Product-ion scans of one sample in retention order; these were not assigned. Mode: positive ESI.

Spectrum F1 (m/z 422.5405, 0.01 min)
413.9735 11
393.9704 14
223.0465 13
167.0224 36
149.0126 100
131.0020 100
119.0003 12

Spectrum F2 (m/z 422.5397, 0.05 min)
393.9755 9
377.0101 9
353.9565 9
351.9586 10
287.9530 13
167.0230 58
149.0129 100
131.0013 72
116.9846 9
112.9896 14

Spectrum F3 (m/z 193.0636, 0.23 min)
175.0452 33
174.0311 13
173.0301 49
161.0302 52
157.0349 53
155.0185 23
151.0290 13
149.0295 22
147.0348 13
145.0340 52
143.0189 47
139.0240 18
137.0307 49
133.0346 19
131.0191 56
121.0151 12
119.0187 100
115.0235 15
113.0069 29
101.0073 53
97.0284 17
85.0272 16

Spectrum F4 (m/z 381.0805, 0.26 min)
381.0807 23
265.0768 3
239.0438 5
205.0693 10
203.0539 23
202.0607 100
201.0533 32
200.0450 9
194.0700 7
193.0555 9
192.0466 9
191.0416 3
171.0417 9
165.0417 6
162.0373 3
156.0370 16
155.0300 3
150.0360 4
147.0324 3
138.0378 5
129.0308 5

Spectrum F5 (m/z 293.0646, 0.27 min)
257.0554 7
239.0454 15
221.0356 8
202.0610 100
201.0513 13
193.0546 17
192.0475 7
171.0423 20
165.0423 13
163.0455 6
162.0371 7
156.0368 30
150.0365 13
147.0305 8
141.0308 10
138.0361 25
134.0230 7
129.0308 42
120.0251 20
119.0171 7
111.0199 7
98.9739 9

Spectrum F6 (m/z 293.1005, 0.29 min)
257.0557 7
239.0446 19
221.0340 8
202.0610 100
201.0524 16
193.0554 16
192.0478 8
184.0506 6
171.0417 25
165.0412 11
162.0368 11
156.0368 39
150.0362 11
147.0315 10
141.0312 8
138.0357 28
134.0232 6
129.0308 42
120.0254 24
119.0184 7
111.0202 9
98.9746 12

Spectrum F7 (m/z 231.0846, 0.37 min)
229.1558 68
203.0791 6
193.0029 3
185.0657 5
149.0660 6
149.0259 6
147.0493 6
143.0897 11
142.0864 100
138.0361 4
133.0355 4
131.0561 8
131.0184 5
131.0026 3
129.0319 7
124.0757 4
120.0244 6
114.0900 4
114.0542 12
98.9738 5
93.0203 4
70.0645 22

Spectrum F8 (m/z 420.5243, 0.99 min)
393.9681 15
297.9883 19
167.0218 35
164.9837 21
149.0120 68
131.0022 100
98.9741 14

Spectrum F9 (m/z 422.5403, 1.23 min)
393.9677 21
289.0516 12
167.0220 38
149.0112 100
131.0013 37
119.0018 12
112.9904 12
98.9750 17

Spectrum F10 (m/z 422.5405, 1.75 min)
391.9813 9
317.9988 11
212.0255 10
167.0236 33
149.0123 73
134.9927 9
131.0022 100
98.9746 11

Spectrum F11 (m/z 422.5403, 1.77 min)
415.9798 9
413.9727 10
393.9611 10
371.9672 13
331.9547 10
249.0751 11
167.0240 29
149.0125 100
131.0013 65
98.9728 17

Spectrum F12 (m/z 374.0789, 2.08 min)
215.0581 8
164.0427 8
163.0393 100
149.0145 4
145.0275 8
135.0440 10
117.0358 8

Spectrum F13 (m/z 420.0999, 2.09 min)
411.0597 9
387.0620 4
273.0321 11
267.0418 4
255.0250 3
249.0324 6
213.0080 4
203.0239 5
187.0300 4
167.0226 17
164.0451 17
163.0397 100
149.0118 23
145.0296 8
135.0449 6
131.0011 17
118.9997 4
117.0371 4
112.9926 5

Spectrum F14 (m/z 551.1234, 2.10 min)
540.0151 4
494.0031 4
429.0728 14
411.0573 11
329.0537 7
329.0267 4
311.0414 5
303.1009 4
279.0313 5
273.0286 8
249.0316 6
237.0246 4
231.0152 4
169.0195 4
164.0442 7
163.0391 100
149.0149 5
145.0285 9
117.0327 6

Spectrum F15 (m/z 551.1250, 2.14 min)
429.0723 17
411.0626 12
393.0521 5
329.0552 5
273.0289 14
164.0428 10
163.0389 100
151.0753 4
145.0286 8
135.0416 4

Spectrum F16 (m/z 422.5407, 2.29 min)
413.9802 13
373.9631 13
349.9620 11
290.9287 10
233.0325 11
167.0217 29
163.0393 15
150.0134 17
149.0112 100
131.0010 75
119.0024 10
112.9916 10
98.9691 11

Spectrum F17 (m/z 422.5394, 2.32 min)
298.9891 10
295.0612 13
167.0235 35
163.0375 12
149.0124 100
147.0450 11
131.0014 86
116.9814 12
112.9930 14

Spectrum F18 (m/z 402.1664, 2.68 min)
309.0573 16
307.1088 40
273.1317 16
237.0269 16
177.0038 15
167.0240 15
164.9860 12
163.0603 12
147.0435 100
145.0513 59
133.0467 15
127.0396 20
115.0392 16
98.9753 17
87.0423 17
85.0272 70

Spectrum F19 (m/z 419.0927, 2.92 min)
416.2297 11
324.0604 17
323.0554 65
297.0751 14
296.0650 8
295.0616 39
279.0664 15
277.0463 9
271.0496 16
251.0723 8
249.0285 12
231.0185 9
217.1283 17
216.1237 100
167.0236 10
159.0643 40
149.0121 16
131.0012 12
123.1168 21
115.0379 9
102.0889 8
99.0432 8

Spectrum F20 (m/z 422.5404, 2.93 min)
393.9768 26
373.9636 19
325.0633 21
324.0606 45
323.0582 57
297.0708 33
296.0608 39
295.0638 85
279.0596 21
272.0492 33
267.0653 21
249.0338 22
231.0182 25
223.0479 19
200.9861 19
169.0092 20
167.0222 49
150.0197 26
149.0115 100
131.0002 91

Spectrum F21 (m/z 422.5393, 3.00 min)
415.9746 11
323.0548 13
297.0743 12
295.0621 14
231.0180 14
167.0217 38
149.0127 100
131.0010 68
112.9893 24

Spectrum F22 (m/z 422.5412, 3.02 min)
323.0594 12
295.0628 13
289.9472 18
284.6913 12
279.0675 11
204.9773 9
167.0235 50
149.0120 94
131.0003 100
123.1174 11
98.9746 15
56.9644 9

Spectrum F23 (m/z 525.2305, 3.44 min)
525.2317 100
177.1636 4

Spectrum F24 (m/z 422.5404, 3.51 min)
415.9695 14
395.0213 10
393.9751 8
331.9533 12
298.9946 8
297.9817 11
216.1172 11
177.0096 8
167.0229 70
149.0126 100
145.0498 13
143.0899 9
131.0012 94
123.1162 14
112.9903 10
98.9731 16
58.9600 8

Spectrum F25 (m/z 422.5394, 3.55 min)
393.9692 12
353.9518 9
352.9503 9
223.0479 10
219.0162 12
202.1107 17
167.0234 58
149.0130 75
131.0012 100
116.9897 9
98.9743 15

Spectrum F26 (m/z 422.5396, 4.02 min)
393.9697 15
351.9610 9
331.9565 8
285.9883 5
249.0291 6
206.9719 7
189.0020 7
167.0229 54
150.0151 6
149.0122 100
145.0537 6
132.0028 6
131.0018 82
116.9855 10
112.9911 6
98.9728 8

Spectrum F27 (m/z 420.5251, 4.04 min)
415.9781 9
393.9763 12
351.9652 8
331.9491 11
256.0028 9
223.0498 7
202.1062 10
167.0235 45
149.0123 100
131.0013 74
112.9908 10

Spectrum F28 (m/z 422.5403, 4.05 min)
413.9773 8
411.9774 6
395.9705 7
393.9730 14
290.9222 6
289.9421 8
284.9741 6
229.0011 6
223.0470 8
202.1076 7
177.0052 8
169.0179 6
167.0231 51
149.0119 88
131.0013 100
112.9885 6
98.9739 14

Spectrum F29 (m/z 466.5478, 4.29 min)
331.9536 50
191.0260 43
170.9978 56
149.0125 100
131.0002 85
128.9851 64
116.9865 47
110.9750 55
98.9740 81

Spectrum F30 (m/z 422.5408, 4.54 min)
393.9680 14
287.9489 9
283.9988 8
223.0474 11
189.0147 10
167.0224 62
149.0124 92
134.9960 8
131.0014 100
116.9849 8
112.9891 12
100.9882 10
98.9745 9

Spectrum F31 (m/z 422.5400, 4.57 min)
413.9862 8
289.9530 7
226.9825 7
223.0484 9
204.9776 6
167.0223 47
149.0122 100
131.0008 70
118.9998 7
112.9903 12
98.9736 15

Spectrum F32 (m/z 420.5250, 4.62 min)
262.0052 10
258.9768 9
255.0379 9
201.0086 8
167.0224 40
149.0121 100
131.0016 86
98.9735 14

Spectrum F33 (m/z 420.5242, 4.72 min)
393.9769 7
331.9485 8
297.9919 8
223.0540 12
205.0379 10
185.0350 8
167.0236 48
149.0121 100
134.9940 8
131.0018 64
128.9860 8
112.9902 11

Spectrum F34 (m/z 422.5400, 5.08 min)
415.9629 10
393.9754 11
331.9582 10
297.9904 8
274.9354 8
257.0034 8
238.1279 11
224.1112 10
223.0490 13
202.1021 10
189.0046 10
167.0228 52
149.0124 100
131.0000 70
130.9745 8
119.0000 9
116.9845 8
112.9890 16
98.9753 14

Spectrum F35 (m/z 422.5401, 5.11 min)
415.9763 7
393.9713 21
331.9529 9
298.9895 7
249.0548 9
221.0322 7
167.0227 49
161.0130 8
149.0124 100
133.0632 16
131.0011 78
112.9921 7
98.9714 7

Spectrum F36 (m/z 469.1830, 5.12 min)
469.1829 100
207.0197 29
189.0070 57
170.9930 40
149.0143 36
133.0653 44
131.0015 44
98.9744 73

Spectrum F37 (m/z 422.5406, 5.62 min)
415.9713 9
413.9790 7
393.9706 14
308.0001 7
223.0500 8
167.0233 40
151.0113 7
149.0123 100
131.0020 69
112.9889 17

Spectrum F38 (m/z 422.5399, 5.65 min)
413.9771 19
393.9689 28
189.0054 14
167.0235 74
149.0124 100
131.0012 96
116.9853 14
112.9902 18
98.9748 16

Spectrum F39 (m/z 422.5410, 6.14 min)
413.9862 13
353.9543 14
331.9514 17
245.9382 13
233.0364 15
167.0229 70
149.0114 94
131.0012 100
119.0006 22
112.9904 20
100.9916 13
98.9760 23

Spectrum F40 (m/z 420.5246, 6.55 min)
415.9743 12
393.9631 12
228.9795 13
167.0248 75
149.0123 100
134.9955 13
131.0020 50
98.9731 13

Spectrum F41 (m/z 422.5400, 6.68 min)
393.9741 10
167.0237 45
149.0118 100
130.9999 71
98.9741 19

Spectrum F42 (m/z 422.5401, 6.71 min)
260.9772 12
245.9398 13
223.0512 13
185.0358 14
177.0079 12
167.0233 38
150.0174 12
149.0130 100
131.0015 79
119.0019 13
98.9769 22

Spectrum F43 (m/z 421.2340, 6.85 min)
421.2359 75
321.1480 39
205.0409 15
189.0052 15
167.0251 66
149.0130 100
146.9830 18
131.0011 61

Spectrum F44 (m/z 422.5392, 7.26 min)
191.0259 16
167.0262 59
149.0116 100
130.9998 76

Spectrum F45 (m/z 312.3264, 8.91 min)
312.3286 100
310.3105 6
88.0744 17

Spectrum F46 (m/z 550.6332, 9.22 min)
550.6296 100
298.3513 4
203.0512 7

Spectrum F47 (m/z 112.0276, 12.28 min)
108.9575 38
106.0151 30
104.9519 24
103.9460 21
101.9480 45
99.9469 78
98.0057 19
97.0096 46
92.9466 22
90.9464 100
87.0023 33
84.0125 30
74.9361 24
72.9367 67
57.9339 28
56.9643 35

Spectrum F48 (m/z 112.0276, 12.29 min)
101.9475 73
100.9430 38
99.9465 76
97.0088 55
93.0206 32
90.9464 61
82.9782 26
72.9357 100
59.9285 34
57.9347 52

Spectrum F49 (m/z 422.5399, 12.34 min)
413.9767 11
267.9055 15
254.9202 10
167.0211 44
149.0123 77
131.0000 100
116.9826 11
98.9745 24

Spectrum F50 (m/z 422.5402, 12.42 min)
415.9806 12
393.9768 13
353.9569 9
278.9219 8
271.8970 10
247.9080 18
206.9060 14
167.0231 27
149.0130 100
131.0012 65
116.9859 8
112.9904 12
98.9715 13

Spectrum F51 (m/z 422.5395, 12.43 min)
413.9819 10
373.9629 9
311.9101 8
307.9362 13
291.9367 9
290.9226 9
265.9189 9
247.9079 21
167.0240 52
164.9876 11
149.0128 100
131.0015 80
112.9866 9

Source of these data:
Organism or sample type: Malus domestica
Acquired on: maXis
Study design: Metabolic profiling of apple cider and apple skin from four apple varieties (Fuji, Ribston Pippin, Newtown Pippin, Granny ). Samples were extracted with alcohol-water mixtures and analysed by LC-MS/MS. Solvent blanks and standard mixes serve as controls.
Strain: Fuji
Material: apple cider
Repository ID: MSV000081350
